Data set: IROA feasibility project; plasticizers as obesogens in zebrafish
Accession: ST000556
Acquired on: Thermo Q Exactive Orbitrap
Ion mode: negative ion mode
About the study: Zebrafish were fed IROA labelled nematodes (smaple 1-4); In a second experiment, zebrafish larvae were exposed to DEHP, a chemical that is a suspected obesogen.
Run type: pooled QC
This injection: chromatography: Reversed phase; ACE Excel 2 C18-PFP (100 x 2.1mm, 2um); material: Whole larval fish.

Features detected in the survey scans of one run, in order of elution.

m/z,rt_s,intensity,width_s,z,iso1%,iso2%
198.880,41,2.9e4,1,-,-,-
207.977,41,2.6e4,1,-,-,-
223.950,41,2.4e4,1,-,-,-
247.021,41,1.9e4,1,-,-,-
186.915,41,1.7e4,2,-,-,-
138.038,42,1.4e5,2,-,-,-
176.012,42,1.2e5,2,-,-,-
228.034,42,1.2e5,2,-,-,-
170.834,42,1.2e5,3,-,-,-
172.831,42,9.9e4,2,-,-,-
89.076,42,4.9e4,1,-,-,-
108.902,42,4.3e4,2,-,-,-
204.054,42,4.1e4,1,-,-,-
234.042,42,3.7e4,1,-,-,-
184.899,42,3.2e4,3,-,-,-
154.918,42,2.7e4,3,-,-,-
237.981,42,2.4e4,1,-,-,-
98.955,42,2.3e4,2,-,-,-
263.052,42,2.3e4,1,-,-,-
219.010,42,2.2e4,2,-,-,-
331.989,42,1.8e4,1,-,-,-
181.966,42,1.2e5,2,-,-,-
263.099,42,6.8e4,2,-,-,-
97.004,42,6.3e4,2,-,-,-
231.956,42,6.0e4,2,-,-,-
269.081,42,4.8e4,2,-,-,-
183.962,42,4.6e4,2,-,-,-
214.003,42,4.4e4,2,-,-,-
353.094,42,4.4e4,2,-,-,-
134.034,42,3.1e4,2,-,-,-
98.966,42,3.0e4,3,-,-,-
294.936,42,2.9e4,1,-,-,-
245.057,42,2.9e4,2,-,-,-
247.054,42,2.4e4,2,-,-,-
218.049,42,2.4e4,2,-,-,-
311.055,42,2.0e4,2,-,-,-
219.057,42,1.8e4,1,-,-,-
150.860,42,1.7e4,2,-,-,-
267.084,42,1.3e5,2,-,-,-
158.920,42,7.7e4,3,-,-,-
310.982,42,7.3e4,2,-,-,-
79.956,42,4.4e4,2,-,-,-
292.939,42,4.3e4,2,-,-,-
132.868,42,4.2e4,3,-,-,-
321.103,42,2.9e4,2,-,-,-
164.000,42,2.7e4,1,-,-,-
354.024,42,2.3e4,1,-,-,-
274.973,42,1.7e4,1,-,-,-
235.985,42,6.6e4,3,-,-,-
115.004,42,6.2e4,2,-,-,-
191.986,42,5.4e4,3,-,-,-
346.943,42,5.2e4,2,-,-,-
205.953,42,3.9e4,2,-,-,-
99.020,42,3.2e4,3,-,-,-
389.089,42,3.0e4,2,-,-,-
266.991,42,2.7e4,2,-,-,-
180.875,42,2.5e4,1,-,-,-
168.930,42,2.2e4,2,-,-,-
243.937,42,2.0e4,1,-,-,-
142.950,42,1.7e4,2,-,-,-
211.971,42,1.7e4,2,-,-,-
310.967,43,1.3e5,2,1,15,-
173.009,43,8.0e4,2,-,-,-
350.115,43,6.2e4,1,-,-,-
160.917,43,5.0e4,3,-,-,-
88.040,43,4.8e4,2,-,-,-
129.019,43,3.9e4,2,-,-,-
261.076,43,3.8e4,2,-,-,-
134.865,43,3.3e4,4,-,-,-
322.971,43,3.3e4,1,-,-,-
116.025,43,3.2e4,2,-,-,-
134.943,43,3.0e4,3,-,-,-
138.031,43,2.1e4,2,-,-,-
320.020,43,1.7e4,2,-,-,-
233.908,43,1.7e4,2,-,-,-
189.989,43,1.4e5,3,-,-,-
339.991,43,9.3e4,2,-,-,-
130.014,43,6.5e4,4,-,-,-
87.008,43,6.2e4,2,-,-,-
292.951,43,2.8e4,2,-,-,-
130.889,43,2.4e4,2,-,-,-
85.029,43,2.1e4,1,-,-,-
441.085,43,1.7e4,2,-,-,-
283.058,43,8.9e4,2,-,-,-
210.972,43,7.5e4,1,-,-,-
170.974,43,7.1e4,2,-,-,-
384.064,43,6.4e4,2,-,-,-
277.983,43,3.4e4,1,-,-,-
301.086,43,2.7e4,2,-,-,-
212.857,43,2.4e4,3,-,-,-
369.997,43,2.3e4,2,-,-,-
196.036,43,2.2e4,1,-,-,-
437.045,43,1.8e4,2,-,-,-
231.978,43,1.3e5,2,-,-,-
278.980,43,1.3e5,5,-,-,-
348.015,43,1.3e5,2,-,-,-
315.095,43,1.3e5,3,1,17,-
294.994,43,8.5e4,1,-,-,-
258.971,43,7.3e4,3,-,-,-
148.864,43,7.2e4,3,-,-,-
304.024,43,7.1e4,2,-,-,-
260.969,43,6.4e4,2,-,-,-
244.007,43,4.9e4,3,-,-,-
166.933,43,4.1e4,3,-,-,-
259.974,43,3.3e4,1,-,-,-
74.024,43,3.2e4,1,-,-,-
248.022,43,2.3e4,1,-,-,-
213.853,43,2.1e4,2,-,-,-
293.997,43,1.9e4,1,-,-,-
230.936,43,1.7e4,2,-,-,-
216.020,43,1.3e5,2,-,-,-
148.944,43,9.3e4,5,-,-,-
214.978,43,8.5e4,2,-,-,-
334.035,43,7.4e4,2,-,-,-
198.888,43,7.2e4,3,-,-,-
346.034,43,6.9e4,2,-,-,-
114.019,43,5.8e4,19,-,-,-
223.036,43,5.1e4,2,-,-,-
430.961,43,4.3e4,2,-,-,-
168.948,43,4.1e4,4,-,-,-
290.926,43,4.0e4,2,-,-,-
236.968,43,3.2e4,1,-,-,-
308.912,43,2.7e4,2,-,-,-
407.004,43,2.4e4,2,-,-,-
348.939,43,2.0e4,2,-,-,-
288.004,43,1.9e4,1,-,-,-
78.918,43,1.7e4,1,-,-,-
169.978,43,1.6e4,2,-,-,-
235.973,43,1.6e4,1,-,-,-
315.884,43,1.6e4,1,-,-,-
310.994,44,1.1e5,2,-,-,-
215.033,44,9.9e4,2,-,-,-
239.007,44,9.1e4,3,-,-,-
215.996,44,8.7e4,4,-,-,-
178.834,44,7.2e4,3,-,-,-
332.968,44,5.7e4,3,-,-,-
128.900,44,5.7e4,3,-,-,-
200.885,44,5.6e4,2,-,-,-
158.892,44,5.5e4,3,-,-,-
289.001,44,5.1e4,2,-,-,-
249.064,44,4.6e4,2,-,-,-
188.984,44,4.0e4,3,-,-,-
285.055,44,3.9e4,2,-,-,-
337.076,44,3.5e4,1,-,-,-
280.975,44,3.4e4,1,-,-,-
279.980,44,3.2e4,2,-,-,-
180.831,44,2.5e4,3,-,-,-
227.104,44,2.1e4,2,-,-,-
214.999,44,2.0e4,4,-,-,-
254.904,44,1.9e4,2,-,-,-
227.951,44,1.9e4,2,-,-,-
127.870,44,1.8e4,1,-,-,-
294.949,44,1.8e4,2,-,-,-
254.979,44,1.5e4,1,-,-,-
126.903,44,7.7e4,3,-,-,-
252.908,44,7.4e4,2,-,-,-
89.076,44,4.9e4,1,-,-,-
279.908,44,4.5e4,2,-,-,-
74.961,44,4.5e4,4,-,-,-
312.956,44,2.8e4,1,-,-,-
118.951,44,2.7e4,2,-,-,-
310.911,44,2.4e4,1,-,-,-
128.892,44,1.8e4,1,-,-,-
76.958,44,1.8e4,2,-,-,-
197.737,44,1.7e4,2,-,-,-
261.022,44,1.2e5,1,-,-,-
160.990,44,1.2e5,1,-,-,-
260.983,44,1.1e5,4,-,-,-
175.009,44,6.7e4,2,-,-,-
162.912,44,3.4e4,3,-,-,-
438.932,44,2.1e4,2,-,-,-
220.870,44,2.1e4,2,-,-,-
188.907,44,2.1e4,2,-,-,-
147.993,44,1.8e4,2,-,-,-
241.992,44,1.7e4,2,-,-,-
204.005,44,1.2e5,2,-,-,-
113.988,44,1.1e5,2,-,-,-
178.884,44,1.1e5,2,-,-,-
260.026,44,7.8e4,1,-,-,-
275.999,44,4.9e4,2,-,-,-
219.969,44,4.1e4,2,-,-,-
148.990,44,4.0e4,5,-,-,-
206.001,44,4.0e4,2,-,-,-
158.991,44,3.8e4,2,-,-,-
159.993,44,3.4e4,1,-,-,-
170.871,44,3.0e4,1,-,-,-
186.891,44,2.8e4,3,-,-,-
432.915,44,2.5e4,2,-,-,-
210.914,44,2.3e4,2,-,-,-
126.881,44,2.2e4,1,-,-,-
227.996,44,1.9e4,2,-,-,-
188.031,44,1.9e4,1,-,-,-
258.923,44,1.8e4,2,-,-,-
221.009,44,1.7e4,1,-,-,-
103.973,44,1.7e4,2,-,-,-
172.868,44,1.6e4,1,-,-,-
248.987,44,1.5e4,2,-,-,-
362.030,44,9.9e4,2,1,9,-
172.005,44,7.4e4,4,-,-,-
174.986,44,7.0e4,4,-,-,-
